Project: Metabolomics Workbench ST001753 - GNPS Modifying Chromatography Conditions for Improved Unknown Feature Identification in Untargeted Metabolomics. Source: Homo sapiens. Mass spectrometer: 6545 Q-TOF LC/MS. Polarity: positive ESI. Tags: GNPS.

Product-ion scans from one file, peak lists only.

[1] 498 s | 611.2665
138.0551 ... 49% / 156.0804 ... 42% / 187.0724 ... 56% / 251.1196 ... 74% / 296.1436 ... 49% / 324.1465 ... 100% / 326.9618 ... 45% / 404.1614 ... 38% / 425.1748 ... 88% / 457.2004 ... 48% / 496.0434 ... 37% / 551.0345 ... 39% / 593.2373 ... 38% / 594.2503 ... 60%

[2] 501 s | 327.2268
58.0665 ... 6% / 70.0663 ... 3% / 84.0813 ... 11% / 110.0246 ... 3% / 110.0706 ... 5% / 123.0805 ... 100% / 124.0832 ... 10% / 130.0881 ... 7% / 167.0884 ... 4% / 175.0339 ... 31% / 181.1219 ... 23% / 192.0711 ... 3% / 253.7901 ... 3% / 327.2291 ... 4%

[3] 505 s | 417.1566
70.0645 ... 38% / 112.9689 ... 30% / 114.9852 ... 14% / 169.0307 ... 23% / 171.0100 ... 100% / 171.0409 ... 30% / 183.1476 ... 28% / 229.0508 ... 27% / 229.1896 ... 17% / 240.1267 ... 18% / 243.0272 ... 72% / 255.0751 ... 14% / 255.1693 ... 17% / 264.0581 ... 18%

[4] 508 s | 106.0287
44.0507 ... 7% / 51.0236 ... 57% / 51.0488 ... 2% / 55.9342 ... 7% / 64.9766 ... 12% / 72.9382 ... 8% / 77.0399 ... 2% / 78.0357 ... 100% / 104.0566 ... 9%

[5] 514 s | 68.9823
40.9883 ... 19% / 41.0392 ... 100% / 42.0340 ... 44% / 49.0807 ... 21% / 53.9391 ... 4% / 54.0454 ... 17%

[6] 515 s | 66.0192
45.7977 ... 5% / 51.0233 ... 100% / 51.0470 ... 3%

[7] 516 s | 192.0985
56.0243 ... 86% / 58.0648 ... 97% / 59.9313 ... 62% / 73.0263 ... 77% / 96.0506 ... 52% / 121.0523 ... 98% / 126.0506 ... 38% / 133.0651 ... 64% / 146.0579 ... 100% / 148.0603 ... 31% / 160.0533 ... 47% / 164.0683 ... 37% / 177.0765 ... 47% / 192.1008 ... 48%

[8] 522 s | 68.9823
41.0388 ... 28% / 42.0341 ... 100%

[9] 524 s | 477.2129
86.0947 ... 8% / 98.0580 ... 11% / 102.0548 ... 12% / 146.0636 ... 8% / 156.0965 ... 6% / 158.0940 ... 10% / 254.0275 ... 8% / 259.9989 ... 8% / 273.0365 ... 8% / 287.1309 ... 7% / 349.1148 ... 7% / 381.1256 ... 8% / 390.1878 ... 7% / 477.2094 ... 100%

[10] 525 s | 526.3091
147.0764 ... 9% / 180.0824 ... 12% / 202.0672 ... 9% / 234.0068 ... 9% / 261.1364 ... 13% / 267.1701 ... 20% / 322.0762 ... 13% / 334.1069 ... 16% / 397.0483 ... 9% / 413.2251 ... 13% / 425.2584 ... 12% / 448.8943 ... 10% / 509.7061 ... 18% / 526.3102 ... 100%

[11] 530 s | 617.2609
202.0699 ... 7% / 318.1078 ... 14% / 330.1131 ... 13% / 343.0621 ... 7% / 360.1961 ... 12% / 363.0641 ... 12% / 372.1301 ... 9% / 432.2413 ... 12% / 434.1092 ... 7% / 449.2113 ... 4% / 459.6764 ... 17% / 467.1395 ... 4% / 474.1619 ... 8% / 617.2580 ... 100%

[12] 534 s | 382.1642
98.9873 ... 6% / 110.0726 ... 17% / 120.0798 ... 6% / 170.0599 ... 4% / 206.0743 ... 3% / 209.0938 ... 8% / 212.0185 ... 4% / 223.0750 ... 100% / 228.1037 ... 4% / 247.2381 ... 3% / 269.0776 ... 44% / 269.1086 ... 13% / 282.0876 ... 5% / 295.0141 ... 4%

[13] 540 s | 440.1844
96.0777 ... 2% / 114.0899 ... 2% / 170.0263 ... 5% / 214.0158 ... 45% / 214.9118 ... 2% / 265.0653 ... 3% / 281.0934 ... 100% / 282.0936 ... 3% / 283.1090 ... 2% / 323.1006 ... 2% / 327.0977 ... 17% / 328.0002 ... 2% / 328.1053 ... 2%

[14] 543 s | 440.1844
136.0722 ... 7% / 160.0390 ... 4% / 170.0276 ... 14% / 174.9896 ... 7% / 214.0156 ... 48% / 215.0190 ... 4% / 265.0870 ... 4% / 281.0930 ... 100% / 282.0913 ... 7% / 283.1043 ... 4% / 327.0997 ... 32% / 327.9904 ... 7% / 328.1341 ... 4% / 337.0499 ... 6%

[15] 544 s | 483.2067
130.0864 ... 45% / 152.0365 ... 100% / 192.0315 ... 28% / 215.1425 ... 36% / 217.0815 ... 41% / 221.1241 ... 38% / 235.0932 ... 38% / 249.1225 ... 31% / 265.1217 ... 76% / 317.0937 ... 41% / 334.9276 ... 27% / 353.1367 ... 92% / 395.1796 ... 47% / 451.7015 ... 30%

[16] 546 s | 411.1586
84.0811 ... 15% / 88.0576 ... 10% / 133.0597 ... 11% / 170.0258 ... 100% / 184.0402 ... 7% / 185.0059 ... 12% / 216.8884 ... 7% / 281.0936 ... 26% / 282.0934 ... 11% / 298.0702 ... 45% / 298.0923 ... 23% / 299.0890 ... 48% / 366.0522 ... 8% / 381.1366 ... 8%

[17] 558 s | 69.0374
40.9868 ... 7% / 41.0028 ... 9% / 41.0391 ... 100% / 42.0336 ... 15% / 54.0465 ... 12% / 65.0393 ... 7%

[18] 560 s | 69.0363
40.9865 ... 2% / 41.0393 ... 100% / 42.0340 ... 47% / 42.0734 ... 2%

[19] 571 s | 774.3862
60.0822 ... 20% / 101.1051 ... 6% / 167.0907 ... 5% / 247.1435 ... 100% / 269.1257 ... 13% / 283.1030 ... 5% / 416.0620 ... 5% / 441.0461 ... 8% / 497.1237 ... 5% / 520.0366 ... 4% / 528.1227 ... 8% / 594.0181 ... 6% / 642.1667 ... 10% / 756.9427 ... 6%

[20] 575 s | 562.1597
70.0648 ... 4% / 118.0655 ... 5% / 294.1140 ... 19% / 295.1096 ... 14% / 337.1039 ... 4% / 338.1081 ... 17% / 339.0938 ... 8% / 339.9683 ... 5% / 366.1313 ... 4% / 381.0878 ... 10% / 382.0958 ... 40% / 383.0804 ... 100% / 452.1072 ... 5% / 517.8784 ... 5%

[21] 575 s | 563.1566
111.1142 ... 8% / 118.0601 ... 12% / 159.0913 ... 21% / 218.0105 ... 9% / 295.1056 ... 15% / 296.1141 ... 13% / 302.1671 ... 15% / 339.1000 ... 28% / 340.0923 ... 9% / 362.1912 ... 8% / 369.1222 ... 15% / 383.0805 ... 100% / 384.0891 ... 28% / 385.1030 ... 17%

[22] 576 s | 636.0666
148.9551 ... 7% / 181.0719 ... 14% / 239.9914 ... 14% / 273.9737 ... 13% / 374.0461 ... 7% / 383.0784 ... 8% / 392.0395 ... 7% / 413.0114 ... 7% / 435.0223 ... 28% / 457.0046 ... 100% / 458.0038 ... 25% / 549.1082 ... 10% / 616.0479 ... 10% / 636.0604 ... 44%

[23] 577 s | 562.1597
175.0254 ... 9% / 224.9299 ... 10% / 293.1141 ... 15% / 294.1144 ... 44% / 295.0496 ... 8% / 295.1110 ... 33% / 338.1077 ... 11% / 339.0932 ... 26% / 366.0310 ... 12% / 382.0959 ... 9% / 383.0809 ... 100% / 384.0827 ... 26% / 513.3812 ... 9% / 545.0342 ... 14%

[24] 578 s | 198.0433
70.0731 ... 4% / 79.0529 ... 6% / 84.9599 ... 100% / 86.0592 ... 3% / 108.0427 ... 5% / 124.0051 ... 11% / 128.0715 ... 4% / 128.9634 ... 6% / 139.9777 ... 6% / 152.0368 ... 13% / 170.0215 ... 7% / 180.0362 ... 5% / 180.0997 ... 4% / 180.1362 ... 4%

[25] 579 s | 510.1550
129.1036 ... 9% / 163.0511 ... 13% / 174.0198 ... 18% / 218.0123 ... 30% / 287.0543 ... 19% / 287.1047 ... 18% / 309.0901 ... 20% / 331.0459 ... 50% / 331.0956 ... 49% / 354.0754 ... 9% / 394.0810 ... 16% / 397.0679 ... 100% / 420.0358 ... 9% / 510.1601 ... 11%

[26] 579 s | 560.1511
118.0654 ... 15% / 144.0285 ... 7% / 180.0633 ... 7% / 182.0734 ... 7% / 186.1035 ... 7% / 215.0962 ... 7% / 245.1322 ... 13% / 293.1101 ... 69% / 294.1132 ... 9% / 337.0948 ... 7% / 364.0865 ... 6% / 381.0909 ... 100% / 382.0952 ... 7% / 513.8528 ... 8%

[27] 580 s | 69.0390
41.0390 ... 100% / 41.2832 ... 2% / 42.0344 ... 47%

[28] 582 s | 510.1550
60.0462 ... 20% / 129.0511 ... 19% / 218.0088 ... 59% / 268.9304 ... 16% / 287.0514 ... 13% / 287.1048 ... 25% / 309.0867 ... 16% / 313.0390 ... 15% / 331.0442 ... 100% / 331.0931 ... 73% / 332.0823 ... 13% / 355.1917 ... 14% / 397.0654 ... 83% / 445.2017 ... 13%

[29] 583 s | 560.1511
249.0954 ... 13% / 269.1221 ... 5% / 275.1645 ... 7% / 293.1114 ... 66% / 301.1086 ... 8% / 333.1913 ... 12% / 337.0976 ... 20% / 342.0986 ... 7% / 344.9723 ... 5% / 361.8729 ... 8% / 381.0934 ... 100% / 382.0974 ... 11% / 404.0352 ... 7% / 425.1128 ... 10%

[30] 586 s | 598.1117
239.9937 ... 16% / 244.1646 ... 20% / 256.1263 ... 14% / 332.0965 ... 11% / 345.1738 ... 5% / 381.0853 ... 5% / 418.0469 ... 7% / 419.0500 ... 100% / 420.0582 ... 5% / 440.2816 ... 7% / 461.0168 ... 5% / 467.9344 ... 8% / 581.1110 ... 5% / 583.3031 ... 9%
